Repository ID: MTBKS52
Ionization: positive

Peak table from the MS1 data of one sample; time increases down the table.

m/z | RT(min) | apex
169.984 | 8.33 | 1.9e1
165.989 | 8.33 | 9.1e0
111.980 | 8.35 | 2.2e1
112.961 | 8.35 | 1.6e1
141.002 | 8.37 | 1.5e1
186.960 | 8.38 | 4.9e1
139.989 | 8.38 | 2.3e1
241.892 | 8.38 | 1.6e1
111.525 | 8.38 | 1.3e1
159.969 | 8.38 | 1.3e1
113.017 | 8.39 | 1.1e1
117.962 | 8.40 | 1.1e1
241.886 | 8.41 | 1.3e1
228.200 | 8.41 | 3.4e1
169.981 | 8.41 | 1.9e1
156.972 | 8.42 | 1.3e1
258.896 | 8.43 | 1.1e1
100.514 | 8.44 | 1.4e1
159.964 | 8.45 | 1.1e1
100.510 | 8.46 | 1.8e1
171.999 | 8.46 | 1.7e1
228.205 | 8.47 | 1.4e1
112.522 | 8.47 | 1.1e1
130.012 | 8.49 | 1.3e1
114.971 | 8.51 | 1.1e1
117.940 | 8.52 | 1.0e1
158.006 | 8.53 | 3.1e1
236.947 | 8.53 | 1.0e1
159.970 | 8.54 | 1.7e1
156.972 | 8.54 | 1.6e1
112.962 | 8.54 | 1.5e1
143.043 | 8.55 | 9.1e0
112.522 | 8.57 | 9.2e0
112.518 | 8.58 | 1.2e1
100.515 | 8.61 | 1.5e1
158.009 | 8.62 | 3.1e1
186.962 | 8.63 | 4.9e1
117.963 | 8.63 | 1.3e1
241.891 | 8.64 | 1.4e1
114.975 | 8.64 | 9.1e0
139.992 | 8.65 | 2.3e1
130.014 | 8.65 | 1.4e1
143.961 | 8.65 | 1.3e1
171.999 | 8.65 | 1.1e1
169.985 | 8.66 | 1.9e1
241.886 | 8.68 | 1.5e1
102.016 | 8.68 | 1.2e1
111.522 | 8.70 | 1.7e1
117.938 | 8.70 | 1.2e1
159.972 | 8.71 | 1.6e1
112.518 | 8.71 | 1.0e1
143.966 | 8.74 | 1.7e1
130.010 | 8.75 | 1.5e1
145.933 | 8.75 | 1.4e1
115.965 | 8.76 | 2.1e1
112.962 | 8.77 | 1.5e1
199.996 | 8.77 | 9.1e0
141.002 | 8.79 | 1.5e1
303.895 | 8.80 | 9.1e0
241.887 | 8.81 | 1.7e1
100.511 | 8.82 | 2.5e1
154.994 | 8.83 | 2.0e1
156.973 | 8.85 | 1.7e1
110.518 | 8.86 | 9.1e0
115.968 | 8.87 | 2.4e1
102.016 | 8.87 | 1.4e1
158.006 | 8.88 | 2.3e1
169.982 | 8.88 | 1.8e1
114.974 | 8.88 | 1.2e1
117.964 | 8.89 | 1.5e1
111.988 | 8.90 | 2.1e1
241.891 | 8.90 | 1.7e1
117.939 | 8.91 | 1.0e1
139.986 | 8.92 | 2.1e1
113.018 | 8.92 | 1.1e1
105.073 | 8.94 | 2.7e1
275.891 | 8.94 | 1.0e1
409.169 | 8.95 | 3.2e1
111.985 | 8.95 | 2.4e1
404.215 | 8.95 | 1.3e1
466.227 | 8.96 | 1.5e1
369.173 | 8.97 | 1.0e1
281.112 | 8.98 | 1.2e1
186.962 | 8.99 | 5.1e1
121.070 | 8.99 | 2.0e1
153.991 | 9.00 | 9.1e0
143.967 | 9.01 | 1.8e1
140.997 | 9.01 | 1.3e1
165.989 | 9.01 | 1.0e1
389.190 | 9.03 | 1.7e1
111.522 | 9.03 | 1.6e1
102.016 | 9.03 | 1.3e1
466.220 | 9.03 | 1.0e1
105.075 | 9.04 | 2.9e1
275.205 | 9.04 | 1.5e1
389.200 | 9.05 | 1.4e1
474.254 | 9.06 | 2.1e1
145.933 | 9.07 | 1.4e1
111.989 | 9.10 | 2.5e1
111.524 | 9.10 | 1.7e1
